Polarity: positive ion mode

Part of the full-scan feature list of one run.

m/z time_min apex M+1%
203.145 2.16 2.2e1 -
145.055 2.16 1.4e1 -
123.046 2.16 1.7e1 -
158.012 2.17 2.0e1 -
268.113 2.17 1.8e1 -
128.955 2.19 4.1e1 -
420.115 2.19 3.2e1 -
568.143 2.20 4.3e1 -
221.098 2.20 2.0e1 -
155.000 2.21 1.3e1 -
150.061 2.22 5.2e1 -
304.161 2.22 2.1e1 -
145.933 2.23 1.7e1 -
415.109 2.23 1.4e1 -
351.108 2.27 3.8e1 -
335.137 2.27 3.7e1 -
151.102 2.27 2.1e1 -
160.078 2.27 2.8e1 -
323.071 2.27 2.3e1 -
209.052 2.27 1.8e1 -
114.974 2.27 1.3e1 -
239.106 2.28 2.3e1 -
356.020 2.29 3.5e1 -
141.963 2.30 4.9e1 -
356.026 2.30 3.4e1 -
109.032 2.30 2.5e1 -
113.967 2.32 5.4e1 -
189.131 2.32 5.4e1 -
388.225 2.33 4.9e1 -
283.136 2.33 6.1e1 -
203.057 2.34 1.8e1 -
158.010 2.35 1.5e1 -
314.186 2.36 2.8e1 -
111.021 2.36 2.4e1 -
215.146 2.36 2.2e1 -
348.179 2.36 1.3e1 -
115.971 2.37 1.7e1 -
179.051 2.38 3.3e1 -
459.217 2.38 1.6e1 -
143.040 2.38 1.4e1 -
179.056 2.39 3.4e1 -
321.101 2.41 3.6e1 -
112.966 2.42 1.5e1 -
305.125 2.43 4.1e1 -
113.970 2.44 4.8e1 -
169.052 2.44 4.1e1 -
187.065 2.44 2.3e1 -
281.115 2.45 2.2e1 -
112.961 2.45 1.4e1 -
171.070 2.46 1.4e1 -
158.008 2.47 2.4e1 -
186.965 2.48 2.6e1 -
417.243 2.48 1.8e1 -
288.201 2.49 2.1e1 -
247.967 2.49 6.1e1 -
116.077 2.50 2.4e1 -
321.048 2.51 5.6e1 -
189.961 2.51 4.5e1 -
279.106 2.51 4.4e1 -
185.989 2.51 1.4e1 -
103.056 2.55 6.2e1 -
107.052 2.55 2.7e1 -
168.100 2.55 2.4e1 -
179.072 2.58 5.3e1 -
745.381 2.60 2.6e1 -
260.169 2.60 1.6e1 -
434.166 2.60 4.6e1 -
128.955 2.61 4.6e1 -
186.961 2.61 3.0e1 -
206.045 2.62 2.0e1 -
158.010 2.63 1.7e1 -
169.052 2.64 2.6e1 -
155.038 2.65 3.7e1 -
422.162 2.65 3.3e1 -
307.084 2.65 1.5e1 -
382.172 2.66 4.4e1 -
157.137 2.66 1.8e1 -
171.068 2.66 3.5e1 -
195.124 2.66 3.0e1 -
441.155 2.70 5.5e1 -
114.974 2.70 1.6e1 -
422.169 2.72 3.1e1 -
158.084 2.73 2.1e1 -
279.141 2.74 4.2e1 -
201.129 2.74 2.3e1 -
186.962 2.75 2.9e1 -
304.192 2.75 1.6e1 -
516.232 2.76 2.0e1 -
242.156 2.78 2.7e1 -
111.990 2.78 1.5e1 -
322.217 2.79 3.8e1 -
243.143 2.79 2.8e1 -
177.054 2.79 1.4e1 -
158.004 2.84 2.1e1 -
219.055 2.85 3.6e1 -
132.107 2.86 3.4e1 -
130.971 2.90 5.5e1 -
213.167 2.90 1.5e1 -
158.008 2.91 2.2e1 -
360.215 2.92 2.8e1 -
115.964 2.92 1.6e1 -
470.145 2.92 1.5e1 -
361.205 2.92 1.3e1 -
114.973 2.93 1.4e1 -
128.954 2.93 5.1e1 -
328.200 2.93 2.8e1 -
229.159 2.93 2.8e1 -
168.073 2.93 2.2e1 -
135.106 2.94 3.5e1 -
116.079 2.94 1.4e1 -
112.016 2.95 1.4e1 -
332.224 2.96 3.5e1 -
130.969 2.98 4.7e1 -
186.959 2.98 3.0e1 -
235.067 2.98 2.2e1 -
146.064 3.02 2.2e1 -
186.964 3.03 3.1e1 -
136.067 3.04 2.6e1 -
206.046 3.07 1.9e1 -
198.003 3.08 2.8e1 -
115.971 3.08 1.7e1 -
154.989 3.08 1.6e1 -
141.963 3.09 4.2e1 -
253.126 3.09 5.0e1 -
236.151 3.10 3.0e1 -
757.188 3.11 3.4e1 -
158.009 3.11 2.6e1 -
406.058 3.11 1.9e1 -
116.074 3.11 1.5e1 -
158.005 3.13 2.6e1 -
886.226 3.15 1.5e1 -
113.967 3.15 5.5e1 -
700.166 3.15 4.5e1 -
459.218 3.15 1.8e1 -
102.017 3.15 1.3e1 -
114.974 3.18 1.7e1 -
288.191 3.18 1.4e1 -
146.065 3.20 5.6e1 -
261.145 3.20 2.5e1 -
130.066 3.20 1.4e1 -
209.097 3.20 2.7e1 -
143.960 3.20 1.4e1 -
483.050 3.22 6.5e1 -
267.139 3.24 3.8e1 -
177.062 3.24 2.0e1 -
166.091 3.24 1.5e1 -
237.128 3.25 3.9e1 -
166.086 3.25 1.6e1 -
115.075 3.26 1.9e1 -
420.146 3.30 4.9e1 -
338.092 3.31 4.8e1 -
494.174 3.31 3.6e1 -
374.232 3.31 3.1e1 -
170.064 3.33 2.1e1 -
265.159 3.34 6.2e1 -
757.218 3.34 4.4e1 -
158.006 3.35 2.4e1 -
599.162 3.37 5.2e1 31
581.156 3.37 2.9e1 -
114.091 3.38 2.7e1 -
145.933 3.39 1.9e1 -
524.742 3.39 1.7e1 -
186.963 3.41 3.8e1 -
147.047 3.42 2.6e1 -
128.955 3.46 5.5e1 -
197.089 3.48 2.3e1 -
279.145 3.48 4.2e1 -
111.986 3.49 1.4e1 -
186.962 3.50 3.1e1 -
457.118 3.53 4.9e1 -
436.180 3.54 2.7e1 -
363.110 3.56 5.9e1 -
262.117 3.56 2.8e1 -
162.024 3.56 1.9e1 -
377.182 3.57 1.6e1 -
296.137 3.58 1.5e1 -
227.094 3.59 1.4e1 -
693.088 3.59 4.9e1 -
694.082 3.59 2.0e1 -
158.009 3.59 1.5e1 -
634.063 3.60 5.0e1 -
603.130 3.60 3.9e1 -
681.083 3.60 3.8e1 -
609.110 3.60 3.5e1 -
635.069 3.60 3.5e1 -
680.076 3.60 3.1e1 -
1217.242 3.60 2.4e1 -
924.642 3.60 2.1e1 95
683.068 3.60 1.4e1 -
436.179 3.61 5.7e1 -
338.549 3.61 2.5e1 -
427.166 3.62 3.2e1 -
369.129 3.64 2.3e1 -
154.997 3.64 1.3e1 -
295.174 3.66 5.0e1 -
727.203 3.66 4.3e1 -
444.218 3.67 3.8e1 -
111.988 3.67 1.7e1 -
293.123 3.68 5.3e1 -
111.021 3.68 3.5e1 -
445.228 3.68 1.5e1 -
113.969 3.69 4.6e1 -
147.048 3.69 3.9e1 -
280.086 3.69 2.4e1 -
110.021 3.69 1.3e1 -
436.177 3.70 4.1e1 -
263.144 3.70 2.5e1 -
773.225 3.70 3.8e1 -
616.274 3.70 3.5e1 -
243.052 3.71 3.8e1 -
186.961 3.71 3.3e1 -
145.936 3.71 1.3e1 -
255.128 3.72 2.5e1 -
158.007 3.75 1.9e1 -
128.955 3.75 5.0e1 -
757.200 3.75 1.4e1 -
169.985 3.76 1.3e1 -
667.854 3.77 2.2e1 -
406.165 3.78 5.3e1 -
603.141 3.78 4.9e1 -
338.552 3.78 3.4e1 -
685.096 3.78 1.3e1 -
683.084 3.79 2.4e1 -
461.111 3.79 2.1e1 -
1184.290 3.79 1.4e1 -
675.095 3.80 3.2e1 -
1740.441 3.80 2.5e1 -
724.074 3.80 2.4e1 -
1212.223 3.80 1.5e1 -
680.074 3.81 6.3e1 -
1794.384 3.81 5.2e1 118
581.389 3.81 4.4e1 -
1193.312 3.81 2.1e1 -
1186.276 3.81 1.6e1 -
681.073 3.81 5.3e1 -
318.210 3.81 2.2e1 -
727.202 3.82 5.8e1 -
724.059 3.82 1.8e1 -
263.147 3.84 1.7e1 -
130.969 3.85 4.8e1 -
634.576 3.85 2.1e1 -
339.049 3.85 2.0e1 -
635.075 3.86 5.5e1 -
318.040 3.86 2.9e1 -
609.612 3.86 2.1e1 90
111.986 3.86 1.3e1 -
614.156 3.86 4.5e1 -
1742.468 3.86 4.1e1 -
599.106 3.86 1.4e1 -
207.142 3.87 4.3e1 -
1726.491 3.87 3.8e1 -
246.195 3.87 2.7e1 -
123.122 3.87 1.5e1 -
359.240 3.87 1.3e1 -
1183.241 3.88 4.1e1 -
587.149 3.88 3.9e1 -
593.118 3.89 2.5e1 -
723.098 3.90 4.9e1 -
524.164 3.92 3.5e1 -
463.183 3.92 2.7e1 -
635.133 3.92 2.5e1 -
333.042 3.92 2.4e1 -
667.096 3.93 4.8e1 -
627.163 3.93 3.9e1 -
663.081 3.93 2.2e1 -
447.098 3.94 3.3e1 -
644.150 3.94 2.9e1 -
787.216 3.96 4.6e1 -
351.166 3.96 4.0e1 -
757.222 3.97 5.9e1 -
640.280 3.97 5.5e1 74
128.956 3.97 4.5e1 -
111.983 3.97 1.4e1 -
177.058 3.97 2.3e1 -
130.013 3.97 1.3e1 -
111.989 3.98 1.6e1 -
111.021 3.99 3.5e1 -
186.962 3.99 3.2e1 -
765.378 4.01 1.6e1 -
112.019 4.01 1.5e1 -
227.171 4.03 2.3e1 -
644.299 4.03 1.9e1 -
661.311 4.03 2.1e1 64
263.150 4.03 1.7e1 -
155.073 4.03 1.3e1 -
401.164 4.04 1.4e1 -
566.667 4.05 6.3e1 -
272.117 4.05 6.2e1 -
587.144 4.05 5.6e1 -
619.080 4.05 5.5e1 -
565.514 4.05 3.8e1 -
603.118 4.05 3.4e1 -
1746.367 4.06 6.4e1 -
452.231 4.06 4.3e1 -
569.442 4.06 4.3e1 -
1520.296 4.07 3.8e1 -
478.567 4.07 2.4e1 -
959.151 4.08 3.8e1 -
701.104 4.08 3.6e1 -
699.118 4.09 2.2e1 -
293.069 4.10 4.6e1 -
304.177 4.10 3.6e1 -
582.150 4.10 1.4e1 -
322.179 4.11 5.1e1 -
141.961 4.12 2.8e1 -
840.095 4.12 2.6e1 -
169.052 4.13 2.4e1 -
313.092 4.13 1.9e1 -
186.959 4.14 2.4e1 -
691.321 4.14 2.5e1 -
330.552 4.15 2.7e1 -
774.194 4.15 2.6e1 -
445.125 4.15 2.2e1 -
660.097 4.15 1.3e1 -
619.077 4.16 5.8e1 -
587.135 4.16 5.1e1 -
603.117 4.16 3.4e1 -
591.608 4.16 3.3e1 -
956.138 4.16 3.1e1 -
587.147 4.17 5.5e1 -
1183.221 4.17 5.1e1 -
664.085 4.17 5.1e1 -
592.111 4.17 5.0e1 -
932.128 4.19 2.2e1 -
159.107 4.19 4.2e1 -
177.060 4.21 3.1e1 -
664.074 4.21 2.3e1 -
594.146 4.22 1.6e1 -
757.224 4.23 4.2e1 -
592.250 4.24 2.7e1 -
593.157 4.24 2.4e1 -
612.171 4.25 3.0e1 -
449.106 4.27 5.0e1 -
151.044 4.27 2.6e1 -
597.573 4.28 3.5e1 -
1212.308 4.28 1.6e1 -
450.120 4.28 1.4e1 -
651.088 4.29 4.3e1 -
650.084 4.29 4.2e1 -
653.092 4.29 2.0e1 -
945.159 4.30 1.6e1 -
577.159 4.31 3.3e1 -
158.008 4.33 2.4e1 -
145.934 4.33 1.6e1 -
818.233 4.34 1.4e1 -
581.157 4.35 2.6e1 -
737.147 4.35 2.1e1 -
156.977 4.35 1.3e1 -
130.971 4.36 5.6e1 -
239.136 4.36 4.2e1 -
332.228 4.36 1.6e1 -
110.022 4.36 1.5e1 -
741.209 4.37 2.3e1 -
105.036 4.38 6.4e1 -
811.127 4.39 5.2e1 -
536.232 4.39 4.4e1 -
664.086 4.39 3.0e1 57
779.186 4.39 2.9e1 -
409.027 4.39 2.1e1 -
756.189 4.40 4.6e1 -
771.213 4.40 4.3e1 -
141.960 4.40 2.1e1 -
773.220 4.40 1.6e1 -
594.146 4.40 1.5e1 -
577.169 4.41 2.1e1 -
320.079 4.41 2.3e1 -
841.138 4.42 6.3e1 45
801.192 4.42 6.0e1 49
1303.270 4.42 5.9e1 -
1465.316 4.42 5.5e1 46
647.161 4.42 4.4e1 -
680.114 4.42 3.0e1 -
559.058 4.42 2.9e1 -
790.930 4.42 2.1e1 -
821.201 4.42 1.5e1 -
786.204 4.43 4.0e1 -
373.245 4.43 3.2e1 -
663.130 4.43 2.6e1 -
678.582 4.43 1.6e1 -
683.109 4.43 1.3e1 -
340.053 4.44 2.5e1 -
339.075 4.46 2.5e1 -
155.038 4.46 2.1e1 -
612.168 4.46 1.9e1 -
581.165 4.47 2.6e1 -
249.119 4.48 2.4e1 -
593.155 4.49 4.5e1 -
158.007 4.49 1.9e1 -
169.982 4.49 1.4e1 -
771.215 4.50 4.3e1 -
186.963 4.50 3.3e1 -
485.261 4.50 1.3e1 -
374.235 4.51 3.4e1 -
515.240 4.51 2.7e1 -
654.147 4.52 2.9e1 -
682.140 4.52 2.6e1 -
566.160 4.52 2.9e1 -
777.082 4.52 2.3e1 50
112.017 4.52 2.1e1 -
580.171 4.52 1.8e1 -
